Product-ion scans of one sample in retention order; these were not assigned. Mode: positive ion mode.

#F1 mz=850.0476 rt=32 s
# m/z (Th) | INTENSITY
808.000 | 100
809.014 | 17
675.984 | 15
245.939 | 13
850.058 | 9
227.930 | 6
212.918 | 4
543.961 | 4
247.930 | 4
431.944 | 4
809.993 | 4
635.969 | 4
348.977 | 3
676.989 | 3
250.914 | 3
299.926 | 3
225.926 | 3
693.984 | 3
134.998 | 3

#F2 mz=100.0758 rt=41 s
# m/z (Th) | INTENSITY
100.074 | 100
82.029 | 10
97.030 | 9
88.023 | 8
79.019 | 3

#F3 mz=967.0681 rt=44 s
# m/z (Th) | INTENSITY
922.005 | 100
923.010 | 29
321.931 | 20
229.923 | 13
342.915 | 10
789.974 | 10
339.940 | 8
221.956 | 7
922.952 | 7
212.914 | 6
545.956 | 6
921.790 | 6
132.967 | 6
371.110 | 5
247.933 | 5
232.921 | 5
186.843 | 5
225.933 | 5
106.968 | 5
212.980 | 4
283.041 | 4
300.071 | 4

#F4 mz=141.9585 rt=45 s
# m/z (Th) | INTENSITY
84.960 | 100
97.969 | 42
131.977 | 24
83.051 | 22
126.026 | 20
79.946 | 20
100.075 | 17
123.079 | 17
82.983 | 16
83.023 | 15
126.053 | 15
88.022 | 14
117.955 | 14
97.100 | 14
98.972 | 14
118.942 | 13
128.937 | 13
132.978 | 13
139.032 | 13
99.075 | 12
113.969 | 12
118.035 | 12

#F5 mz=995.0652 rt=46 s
# m/z (Th) | INTENSITY
922.013 | 100
923.017 | 19
677.969 | 15
83.024 | 13
233.905 | 12
921.945 | 10
791.006 | 9
247.927 | 9
299.929 | 8
175.038 | 7
250.911 | 7
748.720 | 6
807.985 | 6
177.984 | 6
812.773 | 6
501.867 | 6
150.051 | 6
229.922 | 6
254.972 | 6
921.834 | 6
212.919 | 5
259.939 | 5

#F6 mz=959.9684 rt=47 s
# m/z (Th) | INTENSITY
957.986 | 100
149.946 | 15
922.008 | 15
221.953 | 14
237.966 | 14
266.934 | 14
406.464 | 12
116.033 | 12
844.679 | 12
185.952 | 11
248.909 | 11
249.903 | 11
825.983 | 11
471.955 | 10
790.993 | 10
855.745 | 10
669.944 | 10
485.940 | 10
634.750 | 10
140.068 | 9
247.929 | 9
416.945 | 9

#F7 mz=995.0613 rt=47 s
# m/z (Th) | INTENSITY
922.011 | 100
923.003 | 20
677.976 | 10
924.023 | 8
246.926 | 6
227.925 | 6
565.968 | 5
789.986 | 5
229.927 | 5
321.930 | 5
185.953 | 4
460.503 | 4
543.957 | 4
391.701 | 4
137.071 | 4
796.486 | 4
245.944 | 4
259.932 | 4
574.017 | 4
309.978 | 4
687.923 | 4
790.030 | 4

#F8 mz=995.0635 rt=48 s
# m/z (Th) | INTENSITY
922.008 | 100
923.012 | 41
247.936 | 11
227.931 | 7
229.921 | 6
433.940 | 6
789.992 | 5
565.980 | 5
644.848 | 5
147.996 | 5
365.885 | 4
957.213 | 4
154.995 | 4
431.945 | 4
780.805 | 4
76.076 | 4
175.988 | 4
928.326 | 4
111.978 | 4
391.932 | 4
921.831 | 4
172.878 | 3

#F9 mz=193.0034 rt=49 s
# m/z (Th) | INTENSITY
84.959 | 100
100.991 | 40
165.006 | 29
183.020 | 21
155.003 | 19
120.058 | 18
147.002 | 17
92.062 | 15
140.008 | 14
81.068 | 13
87.080 | 13
159.086 | 13
152.956 | 12
135.048 | 11
174.987 | 11
128.986 | 10
182.997 | 9
83.978 | 7
119.001 | 6
166.991 | 5

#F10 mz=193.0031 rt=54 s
# m/z (Th) | INTENSITY
183.019 | 100
100.992 | 43
135.045 | 31
84.955 | 28
193.003 | 26
149.072 | 25
148.077 | 24
176.116 | 24
167.022 | 22
161.989 | 21
141.969 | 21
125.004 | 19
132.963 | 18
83.015 | 17
146.997 | 17
98.096 | 16
134.940 | 16
147.051 | 16
128.988 | 15
80.991 | 14
157.084 | 6

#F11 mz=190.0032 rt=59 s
# m/z (Th) | INTENSITY
84.960 | 100
162.970 | 35
98.974 | 19
144.991 | 18
93.076 | 17
144.000 | 17
130.089 | 16
96.046 | 16
172.036 | 14
125.988 | 14
160.966 | 14
179.027 | 12
100.948 | 11
118.945 | 11
134.940 | 11
155.113 | 11
169.029 | 11
146.951 | 10
163.054 | 10
166.062 | 10
172.135 | 10
173.116 | 10

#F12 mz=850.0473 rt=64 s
# m/z (Th) | INTENSITY
808.001 | 100
809.005 | 24
227.930 | 13
228.913 | 9
675.979 | 8
164.960 | 8
245.939 | 7
319.934 | 6
850.047 | 6
155.983 | 6
451.961 | 5
248.918 | 5
431.946 | 5
175.987 | 5
339.942 | 4
247.941 | 4
543.957 | 4
167.941 | 4
583.971 | 4
210.921 | 4

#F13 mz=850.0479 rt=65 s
# m/z (Th) | INTENSITY
807.999 | 100
245.935 | 25
809.002 | 21
227.927 | 18
675.981 | 17
563.972 | 11
655.967 | 9
299.932 | 9
319.937 | 9
850.042 | 8
246.921 | 8
247.932 | 7
543.949 | 7
564.977 | 6
676.981 | 6
154.998 | 6
164.961 | 6
288.009 | 5
358.936 | 5
162.963 | 5
247.908 | 5
250.920 | 5

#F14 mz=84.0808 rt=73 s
# m/z (Th) | INTENSITY
84.044 | 100
84.081 | 85
83.048 | 21

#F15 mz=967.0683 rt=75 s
# m/z (Th) | INTENSITY
922.007 | 100
923.008 | 28
247.931 | 10
789.991 | 9
245.943 | 6
299.927 | 6
277.930 | 5
165.951 | 5
321.923 | 5
924.075 | 5
229.924 | 5
350.969 | 5
134.994 | 5
299.059 | 5
526.701 | 4
872.200 | 4
209.023 | 4
565.982 | 4
777.653 | 4
852.809 | 4
248.918 | 4
452.925 | 4

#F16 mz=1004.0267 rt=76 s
# m/z (Th) | INTENSITY
943.991 | 100
86.098 | 23
922.014 | 20
945.001 | 17
84.082 | 14
173.994 | 10
539.455 | 9
132.987 | 8
223.139 | 8
155.063 | 8
263.136 | 8
88.110 | 7
943.880 | 7
296.866 | 7
83.021 | 7
229.924 | 7
261.817 | 7
497.091 | 7
84.957 | 6
247.931 | 6
512.866 | 6
649.788 | 6

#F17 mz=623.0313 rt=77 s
# m/z (Th) | INTENSITY
227.927 | 100
245.936 | 67
540.013 | 52
225.943 | 39
415.977 | 35
247.931 | 33
287.950 | 33
246.921 | 32
331.956 | 32
186.959 | 32
351.966 | 32
168.972 | 31
164.959 | 31
229.922 | 30
288.932 | 28
413.981 | 28
210.919 | 27
228.910 | 27
393.965 | 26
243.948 | 26
329.962 | 26
349.958 | 25

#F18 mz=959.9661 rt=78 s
# m/z (Th) | INTENSITY
957.990 | 100
175.038 | 40
319.935 | 29
922.016 | 24
228.906 | 22
355.915 | 18
552.002 | 17
714.967 | 17
733.969 | 17
955.983 | 17
177.984 | 16
702.847 | 16
166.950 | 15
670.740 | 15
229.925 | 15
470.808 | 15
341.929 | 14
185.957 | 14
335.895 | 14
321.933 | 13
672.891 | 13
821.142 | 13

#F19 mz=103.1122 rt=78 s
# m/z (Th) | INTENSITY
84.959 | 100
79.018 | 27
84.080 | 15
85.026 | 13

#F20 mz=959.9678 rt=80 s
# m/z (Th) | INTENSITY
958.000 | 100
80.948 | 27
165.948 | 21
921.994 | 16
474.953 | 16
567.799 | 16
780.855 | 16
239.099 | 14
377.075 | 13
227.934 | 13
868.752 | 13
190.960 | 12
353.923 | 12
516.780 | 12
676.587 | 12
692.964 | 12
247.934 | 12
444.480 | 12
135.006 | 11
229.920 | 11
451.944 | 11
956.960 | 11

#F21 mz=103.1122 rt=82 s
# m/z (Th) | INTENSITY
84.960 | 100
88.022 | 22
85.064 | 12
84.081 | 12
97.028 | 12
91.044 | 11
85.962 | 11
87.005 | 7
99.025 | 4

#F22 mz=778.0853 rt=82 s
# m/z (Th) | INTENSITY
693.994 | 100
736.047 | 44
449.955 | 26
695.071 | 19
265.027 | 18
275.926 | 18
469.989 | 16
358.933 | 15
404.912 | 14
242.871 | 13
266.099 | 13
332.982 | 12
455.737 | 12
591.512 | 12
686.916 | 12
687.841 | 12
306.807 | 12
207.921 | 11
249.903 | 11
459.831 | 11
612.703 | 11
80.949 | 11

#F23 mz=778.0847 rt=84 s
# m/z (Th) | INTENSITY
693.992 | 100
206.891 | 19
735.940 | 18
241.944 | 17
153.009 | 15
561.966 | 14
352.766 | 14
302.065 | 14
190.974 | 13
116.862 | 13
80.953 | 11
149.059 | 11
246.923 | 11
736.021 | 11
250.869 | 10
667.845 | 10
327.986 | 9
370.672 | 9
645.024 | 9
208.944 | 9
323.987 | 9
530.907 | 9

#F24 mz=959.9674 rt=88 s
# m/z (Th) | INTENSITY
957.987 | 100
825.958 | 19
152.009 | 15
252.937 | 14
247.003 | 13
713.954 | 13
641.724 | 12
826.968 | 12
374.887 | 12
504.903 | 11
476.725 | 11
817.699 | 10
444.997 | 10
208.962 | 10
227.917 | 10
543.958 | 10
180.975 | 9
237.947 | 9
256.965 | 9
737.506 | 9
921.979 | 9
825.914 | 9

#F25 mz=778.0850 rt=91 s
# m/z (Th) | INTENSITY
693.989 | 100
736.033 | 44
695.012 | 43
245.020 | 22
561.967 | 22
210.929 | 22
429.961 | 19
512.913 | 17
652.746 | 15
645.700 | 15
288.006 | 14
144.955 | 14
401.942 | 14
233.986 | 13
234.969 | 13
408.990 | 13
611.736 | 12
581.997 | 12
489.946 | 11
243.934 | 11
366.879 | 11
228.912 | 10

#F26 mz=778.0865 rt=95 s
# m/z (Th) | INTENSITY
693.991 | 100
736.036 | 55
243.939 | 37
317.938 | 25
569.394 | 23
561.987 | 21
708.764 | 19
584.688 | 19
384.868 | 17
388.407 | 17
180.061 | 16
605.006 | 15
252.980 | 15
449.959 | 14
491.030 | 14
245.941 | 13
355.190 | 13
440.012 | 13
80.949 | 12
213.980 | 12
347.996 | 12
299.061 | 11

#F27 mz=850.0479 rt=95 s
# m/z (Th) | INTENSITY
807.998 | 100
227.927 | 17
246.919 | 14
809.002 | 13
248.916 | 9
245.939 | 8
247.931 | 8
175.989 | 6
297.931 | 6
411.976 | 6
212.920 | 5
429.953 | 5
850.037 | 5
543.956 | 5
695.997 | 5
299.930 | 5
676.003 | 4
339.939 | 4
431.964 | 4
243.935 | 4
790.003 | 4
564.974 | 4

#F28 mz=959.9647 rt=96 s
# m/z (Th) | INTENSITY
957.980 | 100
250.910 | 28
921.993 | 19
212.918 | 15
183.952 | 14
191.967 | 13
627.885 | 13
198.120 | 12
842.654 | 12
167.064 | 12
225.929 | 12
258.969 | 11
245.945 | 11
247.935 | 11
270.947 | 11
752.794 | 11
164.960 | 11
529.714 | 11
414.753 | 10
921.871 | 10
320.098 | 10
446.691 | 10

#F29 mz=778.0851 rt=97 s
# m/z (Th) | INTENSITY
693.992 | 100
449.965 | 23
737.066 | 23
466.992 | 17
305.001 | 16
601.766 | 15
243.940 | 15
736.032 | 14
461.096 | 13
410.847 | 11
561.983 | 11
228.931 | 11
151.011 | 11
375.989 | 11
732.958 | 11
225.930 | 10
230.925 | 10
694.047 | 10
694.969 | 10
736.071 | 10
419.994 | 10
440.975 | 10

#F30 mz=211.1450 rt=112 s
# m/z (Th) | INTENSITY
211.142 | 100
86.096 | 20
173.145 | 16
100.072 | 14
126.999 | 13
114.968 | 12
86.002 | 12
113.039 | 11
83.086 | 11
98.957 | 10
117.020 | 10
95.082 | 9
137.095 | 9
143.984 | 8
163.939 | 8
193.126 | 8
84.959 | 7
85.941 | 7
114.097 | 7
132.905 | 7
123.105 | 6
131.050 | 6

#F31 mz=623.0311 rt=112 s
# m/z (Th) | INTENSITY
540.005 | 100
245.933 | 91
623.035 | 81
227.929 | 64
225.933 | 62
393.971 | 59
229.926 | 57
248.917 | 54
246.918 | 52
455.988 | 51
475.996 | 47
289.944 | 46
331.952 | 43
287.947 | 42
290.928 | 42
243.945 | 41
186.960 | 40
329.959 | 39
285.954 | 36
558.002 | 35
212.914 | 34
351.961 | 34

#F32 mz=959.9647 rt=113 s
# m/z (Th) | INTENSITY
957.989 | 100
922.016 | 16
733.845 | 13
427.995 | 12
589.441 | 12
299.933 | 11
227.834 | 10
274.975 | 10
957.917 | 10
264.930 | 9
134.997 | 9
457.975 | 9
535.923 | 9
955.973 | 8
431.880 | 8
545.883 | 8
713.747 | 8
957.030 | 8
433.937 | 7
895.019 | 7
617.878 | 7
825.976 | 7

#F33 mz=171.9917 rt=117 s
# m/z (Th) | INTENSITY
84.959 | 100
143.995 | 37
162.004 | 28
125.986 | 27
109.103 | 25
155.111 | 23
152.968 | 18
144.967 | 17
106.004 | 16
95.084 | 14
102.969 | 11
135.942 | 10
154.937 | 10
91.057 | 9
117.932 | 9
129.094 | 9
136.081 | 9
86.096 | 9
144.941 | 8
126.096 | 8
125.098 | 7
141.952 | 7

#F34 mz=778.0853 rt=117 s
# m/z (Th) | INTENSITY
693.994 | 100
434.949 | 22
736.034 | 22
695.001 | 20
153.000 | 17
436.958 | 17
449.956 | 16
238.967 | 15
335.084 | 15
659.039 | 15
167.021 | 15
329.799 | 15
561.981 | 13
246.922 | 13
429.949 | 12
191.081 | 12
233.991 | 11
427.949 | 11
718.332 | 11
735.967 | 11
243.945 | 11
258.981 | 11

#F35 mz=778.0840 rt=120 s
# m/z (Th) | INTENSITY
693.992 | 100
449.959 | 25
183.952 | 18
736.050 | 17
695.009 | 15
440.121 | 14
596.979 | 13
450.008 | 13
84.023 | 12
297.930 | 12
256.964 | 12
336.868 | 12
737.060 | 12
228.996 | 12
244.029 | 12
468.991 | 11
193.973 | 11
399.003 | 11
609.901 | 11
284.987 | 10
527.810 | 10
268.997 | 10

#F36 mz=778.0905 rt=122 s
# m/z (Th) | INTENSITY
693.989 | 100
736.021 | 42
621.567 | 21
389.988 | 19
246.921 | 17
437.871 | 15
694.958 | 15
93.033 | 14
442.756 | 14
243.948 | 14
277.956 | 13
285.016 | 13
521.961 | 13
338.884 | 13
351.043 | 13
224.845 | 12
338.922 | 12
363.846 | 12
721.937 | 12
449.971 | 11
738.952 | 11
225.044 | 10

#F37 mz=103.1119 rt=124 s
# m/z (Th) | INTENSITY
84.961 | 100
97.031 | 18
85.018 | 15
103.110 | 15
84.082 | 12
85.084 | 12
91.009 | 12
89.021 | 9

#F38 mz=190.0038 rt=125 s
# m/z (Th) | INTENSITY
84.959 | 100
143.996 | 76
125.985 | 65
99.002 | 34
162.007 | 29
162.969 | 29
120.982 | 28
185.133 | 21
144.996 | 19
180.981 | 18
183.019 | 18
173.095 | 15
102.974 | 15
144.102 | 14
152.952 | 13
131.932 | 12
163.029 | 12
181.039 | 12
142.952 | 11
95.086 | 10
115.057 | 9
187.066 | 8

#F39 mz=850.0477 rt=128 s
# m/z (Th) | INTENSITY
808.000 | 100
809.014 | 15
850.038 | 13
175.992 | 7
245.936 | 6
319.929 | 6
359.950 | 6
563.978 | 5
675.942 | 5
431.951 | 5
228.914 | 4
246.918 | 4
809.999 | 4
471.955 | 4
675.989 | 4
212.919 | 3
248.905 | 3
348.857 | 3
181.956 | 3
677.006 | 3
227.927 | 3
315.949 | 3

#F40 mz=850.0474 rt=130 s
# m/z (Th) | INTENSITY
808.001 | 100
245.939 | 21
228.909 | 18
675.974 | 14
850.054 | 14
227.929 | 13
809.014 | 12
543.964 | 10
175.984 | 9
212.913 | 6
246.926 | 5
299.927 | 5
254.972 | 4
297.936 | 4
563.961 | 4
635.986 | 4
319.938 | 4
328.965 | 4
523.951 | 4
226.913 | 3
166.031 | 3
344.940 | 3

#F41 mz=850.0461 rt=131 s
# m/z (Th) | INTENSITY
807.999 | 100
809.011 | 30
850.050 | 23
675.991 | 12
228.913 | 10
248.918 | 10
164.960 | 10
212.918 | 9
245.936 | 9
227.933 | 8
693.994 | 7
299.929 | 6
431.948 | 6
441.988 | 4
563.984 | 4
152.077 | 4
257.929 | 4
131.956 | 4
350.975 | 4
250.912 | 4
175.996 | 3
480.000 | 3

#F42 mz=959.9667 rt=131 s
# m/z (Th) | INTENSITY
957.992 | 100
431.952 | 20
247.936 | 20
238.961 | 14
922.020 | 14
212.914 | 13
250.918 | 13
151.091 | 11
245.934 | 11
233.126 | 11
742.832 | 11
187.063 | 11
80.948 | 10
677.971 | 10
501.702 | 10
547.400 | 10
167.943 | 9
272.941 | 9
843.481 | 9
353.932 | 9
554.632 | 9
582.915 | 9

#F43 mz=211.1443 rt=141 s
# m/z (Th) | INTENSITY
211.145 | 100
125.983 | 21
162.012 | 16
89.062 | 14
84.957 | 13
126.995 | 12
175.981 | 12
188.049 | 12
97.032 | 12
116.966 | 11
97.991 | 10
104.983 | 10
113.071 | 10
147.948 | 10
137.059 | 9
141.957 | 9
86.059 | 9
127.087 | 8
152.954 | 8
199.912 | 8
154.072 | 8
167.071 | 8

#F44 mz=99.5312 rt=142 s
# m/z (Th) | INTENSITY
88.023 | 100
97.029 | 79
88.005 | 26
94.028 | 18
79.016 | 17

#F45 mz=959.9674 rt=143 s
# m/z (Th) | INTENSITY
957.982 | 100
922.010 | 34
250.912 | 20
227.927 | 19
270.938 | 17
358.854 | 17
299.964 | 16
536.937 | 16
249.924 | 15
379.963 | 15
229.921 | 15
272.936 | 15
738.370 | 15
921.902 | 15
370.768 | 14
378.893 | 14
845.610 | 14
247.004 | 14
358.935 | 14
428.957 | 14
155.001 | 13
257.938 | 13

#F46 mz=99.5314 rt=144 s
# m/z (Th) | INTENSITY
97.029 | 100
88.022 | 71
80.993 | 12

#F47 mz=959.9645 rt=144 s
# m/z (Th) | INTENSITY
957.991 | 100
922.001 | 34
404.891 | 20
959.966 | 18
471.966 | 17
402.821 | 16
321.937 | 15
480.939 | 15
75.044 | 14
499.860 | 14
211.071 | 14
543.777 | 13
713.964 | 13
867.673 | 13
299.944 | 13
317.024 | 13
348.973 | 13
601.967 | 13
250.914 | 12
717.861 | 12
227.019 | 12
526.814 | 12

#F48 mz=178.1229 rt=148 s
# m/z (Th) | INTENSITY
178.125 | 100
106.990 | 13
111.044 | 10
149.013 | 10
86.954 | 9
100.075 | 9
143.108 | 9
84.960 | 8
114.971 | 7
119.049 | 7
176.014 | 7
113.959 | 6
176.213 | 6
91.053 | 5
133.062 | 4
136.053 | 4

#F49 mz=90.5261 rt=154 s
# m/z (Th) | INTENSITY
88.022 | 100
79.017 | 28
85.522 | 21
80.469 | 5

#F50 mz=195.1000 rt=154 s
# m/z (Th) | INTENSITY
195.103 | 100
135.042 | 72
167.152 | 18
148.040 | 13
185.001 | 13
149.110 | 13
130.966 | 12
159.085 | 12
170.979 | 11
150.916 | 10
107.047 | 10
136.077 | 10
139.079 | 10
109.064 | 9
170.937 | 9
169.129 | 9
172.985 | 8
116.928 | 8
140.952 | 8
127.965 | 7
78.004 | 6
159.114 | 5

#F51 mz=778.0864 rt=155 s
# m/z (Th) | INTENSITY
693.992 | 100
736.046 | 24
694.991 | 15
778.079 | 10
80.948 | 10
480.857 | 10
161.018 | 9
661.742 | 9
225.931 | 9
227.920 | 8
252.139 | 8
301.063 | 8
480.056 | 8
215.974 | 7
261.082 | 7
568.003 | 7
277.934 | 7
470.056 | 7
156.904 | 7
164.954 | 7
297.928 | 7
318.921 | 7

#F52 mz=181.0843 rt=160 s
# m/z (Th) | INTENSITY
181.086 | 100
153.137 | 17
154.142 | 17
123.039 | 16
103.894 | 11
97.075 | 10
158.973 | 10
80.944 | 9
153.013 | 9
163.154 | 9
141.960 | 8
154.109 | 8
107.048 | 8
157.975 | 8
93.130 | 7
96.079 | 6
109.078 | 6
97.974 | 5
177.977 | 5
111.965 | 3

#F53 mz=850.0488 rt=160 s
# m/z (Th) | INTENSITY
807.997 | 100
809.005 | 16
675.974 | 11
563.965 | 10
850.038 | 9
248.916 | 5
809.992 | 5
693.988 | 4
299.937 | 4
175.002 | 4
232.923 | 4
167.940 | 3
301.024 | 3
442.994 | 3

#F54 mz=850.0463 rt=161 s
# m/z (Th) | INTENSITY
808.002 | 100
809.006 | 17
850.057 | 13
245.935 | 13
227.924 | 9
228.909 | 9
675.980 | 9
243.942 | 8
299.930 | 8
563.962 | 8
543.957 | 6
810.004 | 5
216.957 | 5
248.929 | 4
154.998 | 4
583.981 | 4
235.975 | 4
379.026 | 4
391.932 | 4
319.945 | 4
205.931 | 4
677.000 | 4

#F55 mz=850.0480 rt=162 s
# m/z (Th) | INTENSITY
808.006 | 100
808.997 | 20
850.060 | 17
299.926 | 14
676.004 | 13
228.908 | 13
543.960 | 12
248.923 | 11
212.913 | 11
227.925 | 10
391.936 | 9
250.908 | 9
335.952 | 9
676.996 | 9
810.005 | 9
247.933 | 9
164.959 | 8
245.930 | 8
246.920 | 8
297.935 | 8
693.987 | 8
234.965 | 8

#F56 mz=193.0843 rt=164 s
# m/z (Th) | INTENSITY
193.086 | 100
149.099 | 29
127.964 | 25
135.045 | 25
164.064 | 20
181.031 | 20
80.992 | 20
156.976 | 19
157.053 | 19
144.984 | 19
152.943 | 19
168.950 | 19
97.064 | 18
169.011 | 18
184.961 | 17
115.070 | 17
118.030 | 16
158.966 | 15
180.978 | 15
150.012 | 15
84.959 | 14
135.019 | 14

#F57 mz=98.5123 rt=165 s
# m/z (Th) | INTENSITY
88.022 | 100
96.011 | 96
87.004 | 85
79.019 | 51
82.994 | 49

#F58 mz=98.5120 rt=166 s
# m/z (Th) | INTENSITY
87.005 | 100
88.022 | 38
96.007 | 36
88.008 | 24
97.009 | 22
79.017 | 20
95.011 | 19

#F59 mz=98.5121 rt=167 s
# m/z (Th) | INTENSITY
96.009 | 100
87.004 | 79
79.018 | 69
94.027 | 24
85.022 | 17
88.026 | 17
86.006 | 15
90.951 | 9

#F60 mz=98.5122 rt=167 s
# m/z (Th) | INTENSITY
96.009 | 100
79.019 | 29
87.003 | 28
88.023 | 19
85.024 | 11

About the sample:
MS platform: maXis
Sample: run type: blank
Title: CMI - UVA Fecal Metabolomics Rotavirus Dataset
